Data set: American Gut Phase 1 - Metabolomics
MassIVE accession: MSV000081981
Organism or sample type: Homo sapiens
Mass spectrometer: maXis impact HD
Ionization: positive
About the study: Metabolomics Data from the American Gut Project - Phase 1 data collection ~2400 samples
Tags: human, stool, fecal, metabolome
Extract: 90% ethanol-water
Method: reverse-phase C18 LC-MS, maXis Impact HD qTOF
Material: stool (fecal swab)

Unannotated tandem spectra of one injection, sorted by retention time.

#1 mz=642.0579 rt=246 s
80.0505(0.10)
89.0578(0.34)
102.0660(0.22)
107.0627(0.13)
111.0796(0.20)
131.0664(0.11)
133.0825(1.00)
146.0901(0.13)
168.1047(0.12)
177.1103(0.61)
178.1109(0.11)
190.1153(0.14)
199.1273(0.16)
210.1035(0.12)
215.1283(0.43)
221.1371(0.17)
224.0447(0.10)
244.1653(0.10)
254.1508(0.15)
282.1780(0.10)
303.1852(0.13)
344.1762(0.12)
448.2593(0.10)
569.3160(0.10)
593.3267(0.11)
608.0569(0.12)
613.3538(0.10)
635.3884(0.14)

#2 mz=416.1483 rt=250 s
89.0585(0.06)
96.0819(0.04)
100.0199(0.05)
102.0372(0.05)
114.0353(0.07)
126.0309(0.05)
128.0473(0.05)
133.0858(0.04)
145.0854(0.04)
146.0227(0.22)
159.0963(0.05)
161.0661(0.04)
162.0347(0.09)
165.1359(0.37)
172.0403(0.28)
173.0483(0.04)
177.1368(0.17)
180.0812(0.15)
199.1346(0.07)
206.0211(0.06)
209.1126(0.04)
211.1248(0.26)
212.1302(0.05)
238.0660(0.05)
239.0789(0.04)
281.1089(0.05)
283.1284(0.04)
416.1494(1.00)

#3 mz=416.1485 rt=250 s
95.0840(0.04)
102.0379(0.11)
114.0345(0.07)
126.0354(0.06)
146.0260(0.49)
148.0217(0.05)
156.0775(0.04)
162.0418(0.10)
165.1358(0.53)
166.1401(0.20)
172.0401(0.53)
177.1315(0.05)
180.0850(0.29)
188.0440(0.05)
206.0296(0.11)
211.1230(0.29)
211.1745(0.04)
247.0580(0.05)
263.1342(0.05)
281.1860(0.05)
317.2810(0.05)
339.2490(0.09)
361.2510(0.04)
370.1622(0.05)
372.1656(0.08)
397.2444(0.06)
414.3485(0.05)
416.1488(1.00)

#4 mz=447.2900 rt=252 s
123.0762(0.02)
125.0947(0.02)
128.0735(0.02)
132.0879(0.02)
135.1157(0.02)
149.0918(0.02)
150.0981(0.02)
161.1299(0.04)
162.1315(0.03)
185.0864(0.02)
193.0461(0.03)
215.1215(0.05)
237.0755(0.03)
271.2083(0.07)
300.0051(0.02)
342.9388(0.02)
347.2121(0.02)
361.7026(0.02)
381.2767(0.03)
383.2094(0.02)
397.2729(0.02)
427.7491(0.03)
428.3141(0.65)
429.1136(0.03)
429.3185(0.23)
430.3220(0.09)
431.3222(0.03)
447.2917(1.00)

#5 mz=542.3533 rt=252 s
87.0431(0.04)
89.0581(0.29)
102.0684(0.07)
103.0713(0.03)
133.0823(0.16)
134.0904(0.04)
146.0951(0.03)
165.0791(0.04)
175.1494(0.04)
177.1084(0.10)
178.1123(0.07)
196.1314(0.05)
199.1306(1.00)
200.1352(0.14)
243.1582(0.05)
265.1629(0.04)
301.8405(0.05)
330.2071(0.04)
331.2079(0.11)
332.1687(0.04)
420.2867(0.04)
421.2969(0.03)
428.2546(0.04)
463.2326(0.03)
464.3100(0.04)
507.3144(0.16)
508.3114(0.09)
542.3520(0.48)

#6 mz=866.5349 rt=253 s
89.0572(0.06)
131.0844(0.04)
133.0855(0.08)
135.0731(0.04)
153.0839(0.03)
155.0661(0.05)
209.0811(0.04)
215.1260(0.51)
216.1276(0.12)
259.1502(0.10)
265.1638(0.06)
271.0564(0.04)
303.1785(0.09)
304.1814(0.04)
310.1169(0.04)
347.2043(0.06)
403.2458(0.04)
417.2253(0.04)
485.2940(0.04)
501.1633(0.04)
540.2869(0.04)
551.6420(0.04)
769.0331(0.04)
835.6517(0.05)
837.3881(0.04)
839.5173(0.05)
849.4941(0.07)
866.5388(1.00)

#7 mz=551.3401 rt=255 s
89.0587(0.13)
102.0660(0.07)
117.0538(0.04)
119.0839(0.05)
127.0928(0.04)
156.1097(0.05)
172.0917(0.04)
183.1405(0.06)
199.1310(1.00)
200.1382(0.14)
202.0966(0.07)
225.1525(0.05)
241.1431(0.05)
243.1556(0.06)
308.1899(0.06)
313.1157(0.04)
339.1523(0.06)
386.6815(0.08)
472.3902(0.07)
478.1515(0.05)
481.0948(0.05)
506.2330(0.05)
545.1886(0.04)
548.3140(0.16)
549.2565(0.08)
549.3137(0.13)
549.3544(0.11)
551.3354(0.10)

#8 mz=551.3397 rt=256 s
87.0438(0.09)
133.0823(0.14)
155.1062(0.05)
174.0847(0.05)
177.0730(0.06)
177.1105(0.10)
181.0377(0.05)
187.1500(0.05)
189.0909(0.06)
199.1317(1.00)
199.2347(0.08)
200.1326(0.07)
217.0826(0.05)
221.1406(0.11)
243.1578(0.05)
245.1369(0.05)
268.9041(0.06)
279.1257(0.05)
287.1821(0.06)
288.1935(0.05)
300.1828(0.06)
307.1873(0.05)
359.2014(0.05)
377.2489(0.07)
513.4204(0.06)
530.3477(0.06)
548.3145(0.09)
549.3437(0.13)

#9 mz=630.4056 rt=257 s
80.0571(0.06)
89.0571(0.18)
117.0898(0.04)
133.0833(0.26)
155.0986(0.08)
177.1056(0.06)
199.1313(1.00)
200.1341(0.10)
206.7790(0.04)
219.1221(0.04)
222.1364(0.04)
225.1449(0.04)
243.1553(0.09)
257.1635(0.04)
257.2224(0.04)
283.1721(0.06)
296.9253(0.04)
331.2074(0.04)
349.8919(0.04)
375.2385(0.04)
427.7569(0.04)
595.3679(0.14)
596.3629(0.05)
613.3450(0.04)
627.0911(0.04)
627.2695(0.06)
628.8868(0.04)
630.4062(0.98)

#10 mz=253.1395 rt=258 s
83.0832(0.09)
95.0468(0.05)
95.0829(0.08)
120.0781(0.07)
121.0986(0.09)
151.8304(0.11)
182.0763(0.12)
192.8931(0.06)
207.1671(0.05)
217.1219(0.13)
219.1255(0.07)
224.8798(0.12)
235.1445(0.07)
236.1339(0.10)
253.1404(1.00)

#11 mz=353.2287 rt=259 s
81.0668(0.07)
101.1035(0.05)
117.0699(0.07)
125.1131(0.05)
133.1030(0.06)
148.0818(0.05)
151.1047(0.05)
156.0781(0.05)
157.1218(0.06)
164.0683(0.07)
209.0023(0.06)
220.0267(0.06)
241.1243(0.08)
247.1425(0.05)
248.9178(0.06)
261.0440(0.09)
265.1529(0.05)
271.1623(0.05)
272.2090(0.07)
281.1849(0.09)
287.1074(0.09)
293.1300(0.12)
305.1223(0.11)
317.1817(0.05)
333.0365(0.05)
348.0174(0.11)
351.1802(0.08)
353.2285(1.00)

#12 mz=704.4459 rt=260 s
89.0539(0.12)
133.0821(0.38)
153.0873(0.08)
201.0753(0.09)
229.1439(1.00)
230.1445(0.26)
249.2334(0.11)
265.1617(0.09)
273.1458(0.08)
293.1798(0.09)
299.6850(0.11)
309.1969(0.09)
321.2413(0.09)
324.8748(0.10)
375.2007(0.09)
383.1749(0.10)
412.9709(0.09)
465.2752(0.10)
490.3630(0.09)
494.3244(0.08)
499.1799(0.10)
514.2827(0.09)
603.2863(0.11)
611.6976(0.12)
669.3958(0.15)
687.4465(0.10)
701.3963(0.13)
704.4432(0.80)

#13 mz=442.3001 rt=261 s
81.0685(0.02)
89.0614(0.05)
117.0517(0.03)
133.0840(0.10)
143.1040(1.00)
144.1092(0.05)
151.0927(0.02)
161.1301(0.02)
177.1115(0.07)
187.0574(0.02)
187.1339(0.03)
254.1947(0.02)
263.1873(0.02)
271.2048(0.05)
276.1802(0.02)
295.1486(0.03)
295.1725(0.03)
324.1978(0.02)
407.2735(0.03)
423.2762(0.02)
425.2750(0.29)
426.2122(0.03)
426.2929(0.07)
427.2809(0.04)
428.3250(0.03)
430.7323(0.03)
440.3010(0.03)
442.3014(0.23)

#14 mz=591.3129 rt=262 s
99.9859(0.04)
133.0983(0.06)
144.0753(0.04)
168.0845(0.06)
177.1228(0.05)
215.1224(0.06)
215.9689(0.06)
231.1389(0.06)
240.1160(0.05)
244.1340(0.05)
299.1393(0.68)
300.1373(0.05)
301.1562(0.06)
324.1340(0.05)
333.1840(0.06)
334.1934(0.05)
345.1780(0.08)
346.1847(0.06)
347.2025(0.06)
374.1876(0.06)
406.2093(0.08)
407.2125(0.06)
466.2321(0.67)
467.2358(0.26)
468.2407(0.08)
589.2557(0.07)
589.2989(0.22)
591.3145(1.00)

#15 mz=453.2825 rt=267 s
85.0650(0.08)
95.0808(0.08)
107.0892(0.10)
133.0986(0.07)
134.0726(0.08)
147.1142(0.08)
149.1306(0.06)
155.0955(0.08)
171.0839(0.06)
197.1369(0.09)
211.1363(0.07)
213.1186(0.06)
219.1321(0.08)
230.1439(0.07)
236.1226(0.08)
246.0336(0.07)
246.1094(0.07)
252.7697(0.08)
268.8175(0.10)
272.0743(0.08)
273.1869(0.08)
301.2236(0.07)
379.2700(0.07)
393.2609(0.11)
407.1537(0.09)
436.2672(0.07)
437.2931(0.09)
453.2826(1.00)

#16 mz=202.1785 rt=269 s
99.0777(0.02)
112.1154(0.01)
115.9766(0.01)
132.9693(0.02)
156.1777(0.02)
159.0957(0.04)
169.9403(0.02)
174.1833(0.16)
175.1850(0.05)
177.9783(0.01)
184.1657(0.12)
199.0679(0.02)
202.1777(1.00)

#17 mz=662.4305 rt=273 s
80.0534(0.09)
89.0577(0.15)
133.0827(0.14)
143.1044(0.87)
166.0584(0.07)
166.0878(0.08)
177.1109(0.11)
189.0385(0.07)
245.2258(0.07)
258.1855(0.07)
276.1646(0.12)
311.0630(0.08)
382.9825(0.07)
411.1562(0.09)
413.6912(0.08)
461.2781(0.07)
471.2855(0.08)
523.0469(0.07)
549.7331(0.10)
577.2391(0.07)
585.3940(0.07)
637.3810(0.09)
645.4094(0.13)
656.3619(0.10)
660.2435(0.09)
660.3394(0.07)
660.3868(0.10)
662.4364(1.00)

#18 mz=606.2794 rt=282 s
87.0417(0.07)
89.0578(0.23)
173.0812(0.08)
219.1285(0.09)
257.1277(0.09)
271.1396(0.12)
274.1644(0.07)
287.1349(0.08)
330.1616(0.09)
345.1377(0.09)
349.1542(0.10)
350.1880(0.07)
353.2209(0.14)
395.9388(0.09)
421.1711(0.09)
422.1856(0.08)
481.1915(0.15)
483.1930(0.08)
537.1296(0.07)
550.7963(0.08)
572.3179(0.07)
573.2477(0.07)
576.2217(0.09)
588.3598(0.07)
600.3319(0.10)
603.3034(0.08)
603.9733(0.07)
606.2829(1.00)

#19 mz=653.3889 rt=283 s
89.0579(0.11)
133.0822(0.17)
134.0839(0.14)
144.0817(0.12)
146.0944(0.11)
155.1008(0.13)
159.1001(0.14)
169.1853(0.15)
190.0816(0.10)
190.1180(0.10)
198.1128(0.11)
236.1266(1.00)
244.1548(0.10)
287.8297(0.11)
294.1946(0.14)
300.8558(0.11)
331.1538(0.10)
339.1806(0.10)
361.2105(0.43)
363.2195(0.13)
364.2013(0.12)
408.1066(0.10)
409.8925(0.10)
417.2355(0.16)
467.2398(0.10)
517.0258(0.12)
610.2471(0.11)
651.3438(0.17)

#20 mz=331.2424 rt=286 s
81.0281(0.06)
81.0667(0.06)
93.0685(0.06)
97.1010(0.07)
111.1150(0.11)
115.0515(0.06)
125.1345(0.17)
129.0888(0.07)
135.0767(0.06)
152.0656(0.06)
161.0942(0.07)
165.1602(0.09)
171.1408(0.08)
175.1475(0.06)
199.1166(0.09)
202.1026(0.06)
214.1106(0.06)
221.2275(0.12)
231.2119(0.09)
249.2234(0.10)
250.2268(0.11)
259.2031(0.06)
266.9868(0.07)
267.2289(1.00)
268.2440(0.09)
277.2144(0.19)
295.2175(0.08)
313.2293(0.07)

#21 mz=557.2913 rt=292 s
101.0601(0.10)
105.0686(0.08)
131.0881(0.07)
133.0833(0.15)
141.1042(0.11)
142.0266(0.07)
169.0905(0.07)
188.1147(0.07)
209.0983(0.08)
215.1242(0.08)
227.1738(0.08)
245.1127(0.07)
271.7087(0.09)
286.1796(0.09)
287.1488(0.07)
309.1320(0.07)
339.2580(0.08)
409.1667(0.07)
463.2468(0.08)
503.2233(0.07)
529.5474(0.08)
541.3132(0.07)
553.0529(0.10)
554.3645(0.13)
555.2237(0.12)
555.2841(0.09)
555.3517(0.16)
557.2932(1.00)

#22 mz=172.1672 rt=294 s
81.0675(0.06)
88.0723(0.07)
125.9544(0.09)
127.1105(0.10)
130.0597(0.17)
148.9743(0.12)
172.1666(1.00)

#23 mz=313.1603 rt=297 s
95.0411(0.04)
121.0694(0.06)
123.0780(0.05)
124.1157(0.05)
133.0962(0.05)
147.0788(0.04)
147.1189(0.06)
170.0650(0.04)
170.1001(0.06)
173.0564(0.05)
196.0869(0.10)
209.1209(0.09)
210.1192(0.06)
223.0087(0.04)
225.0929(0.04)
232.1398(0.04)
233.0877(0.04)
233.1892(0.04)
237.1103(0.09)
251.1700(0.05)
273.0771(0.04)
277.1717(0.04)
279.2292(0.08)
285.8802(0.04)
289.9338(0.04)
295.1263(0.05)
311.1771(0.09)
313.1607(1.00)

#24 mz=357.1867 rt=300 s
87.0985(0.04)
105.0735(0.05)
107.0814(0.05)
124.1188(0.07)
141.0518(0.04)
155.0885(0.06)
156.0928(0.05)
158.1024(0.04)
161.9339(0.06)
165.9498(0.06)
183.1146(0.11)
187.1483(0.07)
195.0606(0.05)
195.1392(0.04)
211.0900(0.06)
213.1130(0.06)
216.0237(0.04)
227.1366(0.05)
246.1522(0.04)
250.1441(0.05)
255.1718(0.04)
259.1660(0.05)
289.2233(0.05)
299.1771(0.04)
339.2369(0.04)
355.1964(0.05)
355.2673(0.13)
357.1844(1.00)

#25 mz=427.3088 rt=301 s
89.0578(0.02)
133.0835(0.02)
171.1359(1.00)
172.1389(0.12)
173.1415(0.01)
409.2781(0.13)
410.2865(0.03)
427.3088(0.02)

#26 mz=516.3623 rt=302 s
89.0582(0.03)
133.0835(0.04)
171.1360(1.00)
172.1397(0.10)
173.1423(0.01)
177.1097(0.03)
497.3310(0.19)
498.3349(0.04)
514.3581(0.21)
516.3635(0.01)

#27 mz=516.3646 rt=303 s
89.0583(0.04)
133.0838(0.04)
171.1360(1.00)
172.1395(0.10)
173.1409(0.01)
177.1101(0.02)
303.2140(0.01)
497.3311(0.18)
498.3343(0.04)
514.3580(0.22)
516.3645(0.01)

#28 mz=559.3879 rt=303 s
89.0576(0.04)
127.1105(0.01)
133.0841(0.05)
171.1362(1.00)
172.1392(0.11)
177.1107(0.01)
303.2155(0.02)
541.3580(0.16)
542.3605(0.04)
543.3641(0.02)
559.3889(0.12)

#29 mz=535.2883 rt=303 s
81.0683(0.03)
88.8972(0.03)
153.1222(0.03)
171.1374(0.06)
197.0439(0.04)
216.1346(0.03)
237.1487(0.03)
252.1412(0.03)
255.1484(0.03)
261.1191(0.04)
268.1406(0.02)
295.2541(0.03)
320.0125(0.03)
323.2552(0.03)
337.2047(0.04)
365.1587(0.04)
367.8301(0.03)
382.3496(0.02)
385.1093(0.02)
439.2706(0.05)
442.2749(0.03)
445.1275(0.03)
457.2870(0.06)
479.2606(0.03)
515.2949(0.03)
532.2936(0.05)
533.2980(0.10)
535.2877(1.00)

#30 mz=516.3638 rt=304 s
89.0575(0.04)
133.0837(0.04)
171.1361(1.00)
172.1391(0.10)
173.1425(0.01)
177.1094(0.03)
303.2153(0.01)
497.3310(0.21)
498.3344(0.05)
514.3586(0.26)
516.3602(0.02)

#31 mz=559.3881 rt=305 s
89.0582(0.04)
133.0843(0.05)
171.1361(1.00)
172.1387(0.11)
177.1099(0.03)
215.1616(0.01)
221.1361(0.01)
303.2131(0.02)
541.3586(0.25)
542.3618(0.08)
543.3660(0.01)
559.3892(0.18)

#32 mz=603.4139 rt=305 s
89.0578(0.05)
133.0846(0.06)
171.1359(1.00)
172.1391(0.10)
177.1103(0.02)
215.1620(0.01)
303.2152(0.02)
463.2524(0.02)
585.3841(0.16)
586.3898(0.06)
603.4135(0.17)

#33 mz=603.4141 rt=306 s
89.0583(0.05)
133.0841(0.07)
171.1359(1.00)
172.1392(0.10)
177.1100(0.03)
215.1611(0.01)
221.1365(0.01)
303.2150(0.02)
347.2403(0.01)
463.2473(0.01)
585.3842(0.25)
586.3873(0.06)
587.3885(0.01)
603.4137(0.25)

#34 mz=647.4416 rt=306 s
89.0578(0.06)
133.0844(0.06)
171.1358(1.00)
172.1395(0.10)
177.1106(0.03)
215.1625(0.01)
303.2169(0.02)
629.4120(0.14)
630.4130(0.05)
631.4148(0.01)
647.4404(0.19)

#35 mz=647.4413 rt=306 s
89.0580(0.06)
133.0834(0.07)
171.1360(1.00)
172.1393(0.09)
177.1094(0.03)
215.1629(0.01)
303.2129(0.02)
629.4112(0.22)
630.4143(0.06)
631.4105(0.01)
647.4413(0.33)

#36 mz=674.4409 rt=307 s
87.0414(0.01)
89.0577(0.07)
127.1089(0.01)
133.0843(0.09)
171.1358(1.00)
172.1390(0.12)
177.1101(0.05)
215.1640(0.02)
221.1342(0.02)
265.1632(0.02)
303.2141(0.03)
309.1866(0.01)
347.2430(0.02)
674.4470(0.04)

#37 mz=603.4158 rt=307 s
89.0578(0.04)
133.0838(0.05)
171.1359(1.00)
172.1391(0.10)
173.1429(0.01)
177.1109(0.03)
215.1608(0.01)
303.2112(0.01)
585.3840(0.15)
586.3932(0.02)
601.3143(0.01)
603.4155(0.15)

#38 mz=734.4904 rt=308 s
89.0579(0.05)
127.1093(0.01)
133.0838(0.08)
171.1361(0.85)
172.1393(0.08)
177.1099(0.03)
215.1610(0.01)
221.1384(0.01)
259.1903(0.01)
303.2202(0.01)
343.1279(0.02)
595.3264(0.01)
717.4616(0.10)
718.4691(0.04)
719.4656(0.01)
732.3995(0.01)
734.4899(1.00)

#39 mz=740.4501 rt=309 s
171.1364(0.01)
172.1387(0.03)
173.1385(0.02)
595.3326(0.03)
740.4491(1.00)

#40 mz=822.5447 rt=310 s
89.0572(0.05)
119.0752(0.01)
133.0837(0.10)
134.0889(0.01)
147.1155(0.01)
165.1257(0.02)
171.1076(0.01)
171.1359(0.64)
172.1384(0.10)
173.1391(0.02)
175.0837(0.02)
177.1082(0.04)
199.1464(0.02)
219.1215(0.01)
285.1789(0.01)
323.2127(0.01)
346.9379(0.02)
467.9421(0.02)
520.6473(0.01)
683.3785(0.01)
701.4618(0.02)
759.4196(0.02)
771.8441(0.02)
805.5266(0.05)
806.5102(0.03)
819.4268(0.02)
820.9857(0.01)
822.5447(1.00)

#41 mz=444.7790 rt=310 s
89.0585(0.13)
107.0826(0.02)
109.0614(0.02)
113.9618(0.03)
120.0801(0.03)
127.1084(0.05)
128.1137(0.02)
133.0842(0.08)
135.1059(0.03)
145.0994(0.04)
171.1370(1.00)
172.1353(0.06)
177.1103(0.10)
188.0996(0.03)
189.1635(0.03)
198.1301(0.02)
211.0426(0.03)
227.1528(0.03)
230.9603(0.03)
232.1227(0.02)
284.1643(0.05)
293.7014(0.02)
298.1645(0.05)
362.2270(0.02)
371.1752(0.02)
376.1650(0.04)
427.2915(0.06)
443.2450(0.03)

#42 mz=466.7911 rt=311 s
89.0567(0.04)
97.0638(0.05)
108.0423(0.06)
109.1044(0.04)
127.1093(0.05)
133.0814(0.17)
155.0954(0.09)
166.0946(0.04)
171.1365(1.00)
172.1432(0.09)
173.0759(0.06)
177.1102(0.14)
221.1374(0.05)
265.1659(0.07)
277.1436(0.05)
284.1582(0.07)
347.1807(0.09)
373.1346(0.04)
376.2659(0.04)
391.1477(0.10)
395.2421(0.10)
402.7357(0.05)
406.8859(0.07)
414.1594(0.10)
433.2492(0.05)
440.2330(0.04)
458.7741(0.04)
465.2781(0.07)

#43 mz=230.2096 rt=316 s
77.0062(0.04)
149.0705(0.03)
155.0110(0.05)
156.0128(0.03)
169.1526(0.02)
191.0838(0.03)
193.1526(0.03)
202.2136(0.25)
212.1971(0.21)
213.1924(0.04)
230.2095(1.00)

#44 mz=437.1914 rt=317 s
89.0575(0.03)
117.0025(0.05)
119.0853(0.05)
139.1451(0.04)
147.1170(0.04)
153.0636(0.03)
169.0935(0.03)
171.0515(0.03)
209.1303(0.03)
217.9961(0.04)
258.9981(0.03)
262.9855(0.04)
266.2405(0.03)
279.0117(0.03)
281.2502(0.03)
303.1182(0.04)
357.1449(0.03)
369.1599(0.04)
401.2998(0.03)
407.1661(0.03)
409.1702(0.04)
416.1726(0.03)
416.3199(0.04)
417.2273(0.03)
419.2729(0.04)
424.1632(0.03)
430.1249(0.04)
437.1950(1.00)

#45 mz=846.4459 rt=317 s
117.1230(0.09)
119.0841(1.00)
133.0627(0.09)
135.0777(0.19)
145.0488(0.07)
198.1509(0.07)
210.0123(0.09)
265.1457(0.11)
281.1362(0.17)
353.2339(0.09)
357.1516(0.10)
367.2462(0.09)
373.1827(0.08)
415.2115(0.94)
416.2071(0.29)
425.1672(0.07)
432.2366(0.32)
433.2450(0.17)
437.1962(0.22)
469.2270(0.07)
483.0244(0.07)
486.2223(0.09)
522.8325(0.09)
531.2385(0.10)
531.6140(0.07)
595.3317(0.09)
679.2969(0.08)
802.4498(0.08)

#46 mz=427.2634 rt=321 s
85.0984(0.01)
155.0076(0.03)
164.1471(0.01)
198.0501(0.01)
199.1647(0.01)
216.0614(0.05)
254.2476(0.07)
285.2406(1.00)
286.2430(0.16)
287.2534(0.02)
365.2092(0.08)
366.2066(0.01)
408.2496(0.23)
409.2555(0.04)
427.2631(0.12)

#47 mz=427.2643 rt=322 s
109.0977(0.02)
115.0935(0.02)
124.0136(0.01)
129.0924(0.01)
142.0227(0.04)
155.0075(0.04)
173.0155(0.02)
179.1449(0.02)
193.1171(0.02)
198.0438(0.02)
199.1691(0.01)
211.2034(0.03)
216.0609(0.02)
254.2468(0.08)
285.1596(0.01)
285.2021(0.03)
285.2406(1.00)
286.2446(0.24)
287.2440(0.03)
365.2095(0.09)
366.2130(0.04)
391.2802(0.02)
407.2803(0.01)
407.3163(0.02)
408.2491(0.15)
409.2564(0.05)
425.2430(0.04)
427.2659(0.13)

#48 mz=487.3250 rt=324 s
117.0694(0.15)
119.0843(0.19)
163.1151(0.11)
169.0992(0.09)
171.1356(0.10)
173.0237(0.17)
175.1214(0.09)
175.1449(0.12)
201.1599(0.13)
215.1822(0.15)
299.2587(0.32)
300.2613(0.14)
301.2694(0.10)
313.2723(0.13)
335.1345(0.11)
351.2138(0.10)
353.2299(0.20)
379.2282(0.12)
402.1635(0.10)
413.2526(0.23)
421.1297(0.11)
430.3538(0.10)
438.7468(0.10)
444.1560(0.12)
450.3041(0.16)
485.2711(0.10)
485.2927(0.15)
487.3251(1.00)

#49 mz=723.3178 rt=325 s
95.0459(0.08)
145.0974(0.08)
155.0869(0.15)
186.1341(0.11)
207.1124(0.10)
209.1320(0.10)
281.1880(0.10)
303.1144(0.11)
337.2480(0.08)
339.2514(0.10)
347.6967(0.09)
369.1408(0.10)
411.2668(0.13)
423.1973(0.13)
431.1555(0.10)
483.2421(0.12)
565.2877(0.08)
603.2785(0.17)
663.3223(0.14)
664.3142(0.12)
665.3060(0.15)
680.0462(0.09)
693.4717(0.08)
701.3224(0.08)
703.3298(0.11)
710.6913(0.09)
721.4223(0.40)
723.3240(1.00)

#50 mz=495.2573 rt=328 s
93.0680(0.09)
97.0971(0.07)
119.0840(0.07)
133.0991(0.06)
161.1340(0.09)
175.1471(0.24)
176.1506(0.07)
180.1084(0.06)
185.0120(0.07)
191.0673(0.06)
205.1200(0.07)
237.1457(0.08)
261.0547(0.06)
301.2296(0.06)
315.1951(0.07)
316.2000(0.06)
357.2717(0.08)
375.2067(0.22)
415.2331(0.12)
417.2399(0.07)
419.1716(0.08)
435.2329(0.18)
437.2130(0.12)
438.2169(0.07)
447.1655(0.06)
493.2492(0.36)
493.3142(0.07)
495.2528(1.00)

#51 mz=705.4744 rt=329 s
91.0513(0.07)
111.0646(0.07)
117.0915(0.06)
175.1401(0.10)
209.1259(0.06)
229.1913(0.12)
243.2140(0.07)
247.1718(0.09)
301.2225(0.06)
337.2536(0.15)
349.0252(0.09)
355.2626(0.60)
356.2656(0.11)
357.1449(0.10)
357.2783(1.00)
357.3245(0.07)
358.2809(0.11)
373.2709(0.58)
374.2822(0.08)
375.2844(0.08)
376.3066(0.10)
389.2601(0.06)
510.3443(0.07)
561.3684(0.07)
611.3501(0.06)
701.4265(0.07)
702.2486(0.07)
703.4171(0.07)
